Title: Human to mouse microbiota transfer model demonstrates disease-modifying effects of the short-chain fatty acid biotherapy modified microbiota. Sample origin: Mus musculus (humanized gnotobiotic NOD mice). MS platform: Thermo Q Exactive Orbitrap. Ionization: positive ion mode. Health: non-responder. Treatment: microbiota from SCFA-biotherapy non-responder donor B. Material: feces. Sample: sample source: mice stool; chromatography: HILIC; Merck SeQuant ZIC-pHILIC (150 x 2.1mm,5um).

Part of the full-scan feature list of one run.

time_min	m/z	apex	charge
2.69	141.1139	1.3e6	-
3.07	884.5455	1.6e6	1
3.10	740.5183	1.6e6	-
3.10	554.4797	1.3e6	-
3.10	672.5550	1.3e6	-
3.12	592.4960	6.1e6	-
3.13	594.5115	4.1e6	-
3.13	568.4965	2.8e6	-
3.13	641.5134	1.5e6	-
3.13	586.5078	1.4e6	-
3.15	658.5401	2.0e6	-
3.15	577.4821	1.7e6	-
3.16	652.5528	1.2e6	1
3.18	595.5066	1.7e6	-
3.19	593.5003	2.4e6	-
3.21	569.4780	5.5e6	-
3.21	536.1672	2.9e6	1
3.21	663.4534	2.8e6	1
3.21	632.5281	2.6e6	1
3.21	650.5373	1.6e6	1
3.21	611.5085	1.3e6	-
3.21	590.4822	1.3e6	-
3.21	610.1853	1.2e6	1
3.21	796.5948	1.2e6	-
3.22	612.5206	3.0e6	1
3.22	596.5309	1.8e6	1
3.22	473.4002	1.5e6	-
3.22	728.6093	1.2e6	1
3.24	575.4671	1.9e6	1
3.25	491.4301	4.1e6	1
3.25	430.3772	3.1e6	1
3.25	624.4853	2.3e6	-
3.25	436.3231	1.6e6	-
3.25	739.5014	1.5e6	-
3.25	591.4405	1.4e6	-
3.25	383.3321	1.3e6	-
3.25	433.2864	1.2e6	-
3.25	567.4639	1.2e6	-
3.25	740.5078	1.2e6	-
3.27	570.4808	2.2e6	1
3.27	759.5726	2.1e6	-
3.27	464.3786	1.8e6	-
3.27	419.3528	1.6e6	-
3.27	573.4529	1.6e6	-
3.27	761.5887	1.4e6	-
3.27	785.5905	1.3e6	-
3.27	878.5687	1.3e6	-
3.27	480.4063	1.2e6	-
3.27	854.5694	1.1e6	-
3.27	460.4158	1.1e6	1
3.28	782.5698	3.7e6	-
3.28	463.3793	3.2e6	-
3.28	415.3581	2.3e6	1
3.28	412.3663	1.2e6	-
3.30	610.5057	2.6e6	-
3.30	792.5931	2.3e6	1
3.30	399.3632	1.6e6	-
3.30	425.3781	1.3e6	-
3.30	498.3274	1.2e6	-
3.31	413.3786	5.1e6	-
3.31	445.3687	4.8e6	-
3.31	431.3533	2.6e6	-
3.31	780.5508	2.2e6	1
3.31	447.3479	1.6e6	-
3.31	479.3737	1.6e6	-
3.31	786.5998	1.4e6	-
3.31	628.5157	1.4e6	-
3.31	450.3954	1.3e6	-
3.33	411.3629	3.7e6	-
3.33	758.5695	3.6e6	-
3.33	806.5699	3.4e6	1
3.33	760.5843	2.9e6	-
3.33	784.5851	2.6e6	-
3.33	346.2763	2.3e6	-
3.33	626.4997	1.9e6	-
3.33	401.3428	1.8e6	1
3.33	447.3831	1.7e6	-
3.33	385.3473	1.5e6	-
3.33	464.4112	1.4e6	-
3.33	409.3319	1.3e6	-
3.33	764.5578	1.3e6	-
3.33	611.5017	1.2e6	-
3.33	644.5162	1.2e6	1
3.34	427.3579	3.7e6	1
3.34	466.3899	3.7e6	1
3.34	497.3243	3.2e6	-
3.34	733.5773	2.0e6	-
3.34	339.2899	2.0e6	-
3.34	783.5742	1.9e6	-
3.34	461.3635	1.9e6	-
3.34	602.5000	1.7e6	-
3.34	513.3191	1.3e6	-
3.34	958.6472	1.1e6	-
3.36	443.3530	1.6e6	-
3.37	403.2851	4.0e6	1
3.37	469.2936	4.0e6	1
3.37	573.4025	1.8e6	-
3.37	414.3818	1.6e6	-
3.37	151.0762	1.6e6	-
3.37	462.3614	1.4e6	-
3.37	460.3464	1.4e6	-
3.39	446.3717	1.6e6	-
3.39	427.3220	1.5e6	-
3.41	165.0913	1.7e6	-
3.41	452.3740	1.4e6	-
3.41	328.2346	1.2e6	-
3.41	313.2744	1.1e6	-
3.42	245.2270	3.5e6	-
3.42	344.2597	1.7e6	-
3.42	710.5767	1.4e6	1
3.42	732.5581	1.2e6	-
3.44	362.2699	4.8e6	1
3.44	485.2885	3.3e6	1
3.44	422.3266	2.9e6	-
3.44	265.2535	2.9e6	-
3.44	536.2749	2.7e6	-
3.44	511.3027	2.4e6	-
3.44	423.3285	1.7e6	-
3.44	441.3014	1.5e6	-
3.44	391.3221	1.3e6	-
3.45	396.3117	2.5e6	1
3.45	181.1592	1.9e6	-
3.45	441.3375	1.8e6	-
3.45	379.2844	1.3e6	-
3.45	509.2889	1.2e6	-
3.47	394.2934	5.0e6	1
3.47	493.2936	2.9e6	-
3.47	836.6580	1.7e6	1
3.47	301.2168	1.5e6	-
3.48	377.2673	5.6e6	1
3.48	357.3014	5.0e6	1
3.48	301.2752	2.8e6	-
3.48	329.2500	2.1e6	-
3.48	459.3478	2.0e6	-
3.48	664.4999	1.4e6	-
3.48	380.1899	1.3e6	-
3.48	418.2972	1.3e6	-
3.50	467.2771	2.8e6	-
3.50	335.2587	1.4e6	-
3.50	298.2741	1.2e6	-
3.50	425.3424	1.2e6	-
3.50	163.1486	1.1e6	-
3.51	394.1688	4.1e6	-
3.51	219.1749	4.0e6	-
3.51	271.2276	3.1e6	-
3.51	455.2785	2.9e6	-
3.51	389.3094	2.4e6	-
3.51	537.2864	2.1e6	-
3.51	319.2263	2.0e6	-
3.53	324.2902	5.2e6	-
3.53	231.1385	2.6e6	-
3.53	525.3098	1.7e6	-
3.53	411.1952	1.6e6	-
3.53	317.2107	1.2e6	-
3.53	572.3999	1.1e6	-
3.54	597.3295	4.6e6	1
3.54	695.3078	3.3e6	-
3.54	526.3158	3.2e6	-
3.54	288.2539	2.5e6	-
3.54	417.3372	1.4e6	-
3.54	179.1437	1.3e6	-
3.54	380.2815	1.3e6	-
3.54	577.3676	1.2e6	-
3.54	518.3300	1.2e6	-
3.54	585.4198	1.1e6	-
3.56	343.2274	1.9e6	-
3.56	946.5287	1.7e6	1
3.56	559.3877	1.5e6	-
3.56	363.2533	1.3e6	-
3.56	790.4898	1.3e6	2
3.56	326.3060	1.3e6	-
3.57	371.2793	4.4e6	-
3.57	296.2584	1.7e6	-
3.57	387.2932	1.5e6	-
3.57	237.1857	1.4e6	-
3.57	478.3555	1.2e6	-
3.59	311.2222	4.9e6	1
3.59	488.2756	2.3e6	-
3.59	376.2601	2.0e6	-
3.59	503.6552	1.2e6	3
3.60	328.2498	5.8e6	-
3.60	413.2104	4.6e6	1
3.60	533.3412	1.9e6	-
3.60	259.2062	1.7e6	-
3.60	660.5051	1.4e6	-
3.60	95.0860	1.3e6	-
3.60	768.4764	1.2e6	2
3.60	702.9394	1.2e6	-
3.60	243.2112	1.1e6	-
3.60	542.4064	1.1e6	-
3.62	378.1739	5.0e6	1
3.62	545.3351	3.5e6	1
3.62	282.2518	2.2e6	-
3.62	269.2119	2.0e6	-
3.62	279.1598	1.5e6	-
3.62	746.4645	1.5e6	-
3.62	155.1072	1.4e6	-
3.62	325.2936	1.3e6	-
3.62	361.2380	1.3e6	-
3.62	696.3109	1.3e6	-
3.62	375.2528	1.1e6	-
3.63	275.2011	2.7e6	-
3.63	352.2569	2.5e6	-
3.63	384.1846	2.3e6	-
3.63	199.1699	2.1e6	-
3.63	724.4508	1.6e6	2
3.63	422.2904	1.2e6	-
3.63	425.3069	1.2e6	-
3.63	161.1330	1.1e6	-
3.65	304.2489	5.7e6	-
3.65	261.2219	4.0e6	-
3.65	386.2909	3.6e6	-
3.65	337.2376	2.5e6	-
3.65	680.9265	1.3e6	-
3.66	369.2635	3.2e6	-
3.66	223.0971	1.3e6	-
3.66	173.1179	1.2e6	-
3.66	387.1921	1.2e6	-
3.68	123.1172	1.3e6	-
3.69	109.1014	1.7e6	-
3.69	680.4237	1.6e6	-
3.69	255.2325	1.3e6	-
3.69	431.3144	1.3e6	-
3.71	236.1134	5.2e6	-
3.71	364.1583	4.4e6	-
3.71	615.3401	1.5e6	1
3.71	335.1975	1.5e6	-
3.71	405.3018	1.2e6	-
3.72	313.2380	6.2e6	1
3.72	433.2416	2.9e6	-
3.72	277.1814	1.9e6	-
3.72	410.1640	1.8e6	-
3.72	177.0553	1.5e6	-
3.72	345.2432	1.4e6	-
3.72	555.2844	1.4e6	-
3.72	501.3083	1.3e6	-
3.72	543.2829	1.3e6	-
3.74	334.2963	2.7e6	-
3.74	295.1920	2.4e6	-
3.74	404.3029	1.9e6	-
3.74	149.0238	1.6e6	-
3.74	159.0658	1.4e6	-
3.75	396.2753	1.5e6	-
3.77	344.2427	1.4e6	-
3.78	498.2837	3.7e6	-
3.78	367.2480	1.8e6	-
3.78	223.1700	1.6e6	-
3.78	353.2087	1.6e6	-
3.78	547.3503	1.6e6	3
3.78	443.3182	1.2e6	-
3.80	703.4092	2.3e6	-
3.80	337.2129	1.8e6	-
3.80	272.1864	1.3e6	-
3.81	504.3701	4.0e6	-
3.81	569.3424	2.6e6	-
3.81	469.3320	2.2e6	-
3.81	636.4005	1.5e6	-
3.83	550.3423	3.0e6	1
3.83	396.1485	2.1e6	-
3.83	406.2960	2.1e6	-
3.84	326.2333	5.5e6	-
3.84	287.2224	2.4e6	-
3.84	557.2966	1.3e6	-
3.86	358.2706	2.6e6	-
3.86	633.3521	2.5e6	-
3.86	541.2663	1.7e6	-
3.86	474.3018	1.3e6	-
3.86	341.2106	1.3e6	-
3.86	317.2442	1.2e6	-
3.87	484.2678	5.7e6	-
3.87	702.4043	5.1e6	-
3.87	158.1544	3.1e6	-
3.87	300.2900	2.1e6	-
3.87	416.2165	1.4e6	-
3.87	636.9005	1.4e6	-
3.89	561.2928	1.9e6	-
3.89	358.1320	1.3e6	-
3.89	394.2605	1.3e6	-
3.89	505.3730	1.3e6	-
3.92	525.3774	2.1e6	-
3.93	445.2901	1.6e6	-
3.93	592.3725	1.4e6	-
3.93	335.2221	1.3e6	-
3.95	224.1862	3.6e6	-
3.95	478.2930	2.8e6	1
3.95	414.1945	2.0e6	-
3.95	658.4124	1.8e6	-
3.95	395.2355	1.7e6	-
3.95	423.2753	1.6e6	-
3.95	466.3255	1.3e6	-
3.95	499.2869	1.2e6	-
3.95	585.3311	1.2e6	-
3.95	291.1742	1.2e6	-
3.96	522.3555	5.0e6	-
3.96	288.2903	5.0e6	-
3.96	524.3712	4.8e6	-
3.96	464.3145	2.2e6	-
3.96	485.2711	1.3e6	-
3.96	467.3030	1.3e6	-
3.96	548.3490	1.2e6	-
3.96	652.4133	1.2e6	-
3.98	406.2351	2.3e6	1
3.98	680.5193	2.0e6	-
3.98	544.3416	1.7e6	-
3.98	217.1077	1.5e6	-
3.98	592.3213	1.4e6	-
3.98	573.2979	1.3e6	-
3.99	585.2917	5.0e6	-
3.99	408.3125	3.5e6	1
3.99	378.2384	2.5e6	-
3.99	401.2659	2.1e6	-
3.99	553.3394	1.6e6	-
3.99	542.3268	1.6e6	-
3.99	379.2475	1.5e6	-
3.99	488.2397	1.3e6	-
3.99	363.1946	1.2e6	-
4.01	253.2168	2.3e6	-
4.01	570.3591	2.2e6	-
4.01	456.3571	1.3e6	-
4.01	525.2714	1.3e6	-
4.01	436.2443	1.3e6	-
4.01	507.3682	1.2e6	-
4.01	828.5152	1.1e6	-
4.02	339.2534	3.3e6	-
4.02	391.2866	2.9e6	-
4.02	482.3236	2.3e6	-
4.02	614.3851	1.8e6	-
4.02	289.2379	1.8e6	-
4.02	423.3621	1.8e6	-
4.02	349.2775	1.6e6	-
4.02	470.2527	1.3e6	-
4.02	498.3458	1.1e6	-
4.04	480.3076	2.0e6	-
4.04	586.2952	1.8e6	-
4.05	163.1334	3.0e6	-
4.05	316.3217	1.6e6	-
4.05	390.3213	1.5e6	-
4.05	587.3057	1.4e6	-
4.07	229.1442	4.8e6	-
4.07	234.1492	1.9e6	-
4.07	412.1797	1.8e6	-
4.07	487.3429	1.6e6	-
4.07	494.3230	1.5e6	-
4.07	309.2795	1.2e6	-
4.08	344.2579	3.2e6	-
4.08	323.2587	2.3e6	-
4.08	305.2496	2.0e6	-
4.08	303.2316	1.9e6	-
4.08	357.2625	1.8e6	-
4.08	213.1493	1.7e6	-
4.08	264.1812	1.5e6	-
4.08	398.1807	1.2e6	-
4.08	476.2740	1.1e6	-
4.10	497.3462	3.5e6	-
4.10	392.2180	2.9e6	-
4.10	438.2993	2.6e6	-
4.10	523.3614	1.7e6	-
4.10	841.4818	1.4e6	-
4.10	696.4327	1.2e6	-
4.10	483.3649	1.2e6	-
4.11	480.3457	2.0e6	-
4.11	462.2601	1.8e6	-
4.11	424.2820	1.6e6	-
4.11	564.3599	1.3e6	-
4.11	473.3282	1.1e6	-
4.13	374.2294	2.1e6	-
4.13	478.2557	1.7e6	1
4.13	608.3869	1.5e6	-
4.13	349.1784	1.3e6	-
4.13	410.2555	1.3e6	-
4.14	352.2243	2.3e6	-
4.14	195.1387	1.7e6	-
4.14	364.2239	1.4e6	-
4.16	333.2642	4.1e6	1
4.16	442.3776	2.1e6	-
4.16	534.3010	1.9e6	-
4.17	584.3270	3.5e6	-
4.17	440.3609	3.3e6	-
4.17	471.3468	2.9e6	-
4.17	325.2742	2.2e6	-
4.20	482.3611	3.6e6	-
4.20	282.2797	1.6e6	-
4.20	307.1909	1.2e6	-
4.22	452.2779	2.1e6	-
4.22	353.2324	1.8e6	-
4.22	476.3074	1.7e6	-
4.22	567.3191	1.5e6	-
4.22	414.2601	1.4e6	-
4.22	505.2672	1.3e6	-
4.22	423.3207	1.3e6	-
4.22	606.3190	1.2e6	-
4.23	458.3725	1.8e6	-
4.23	244.1912	1.6e6	-
4.25	533.2980	3.7e6	-
4.25	412.2706	2.0e6	-
4.25	339.1932	1.4e6	-
4.25	226.1808	1.3e6	-
4.26	355.2489	2.0e6	-
4.26	394.2282	1.5e6	-
4.26	362.2108	1.2e6	-
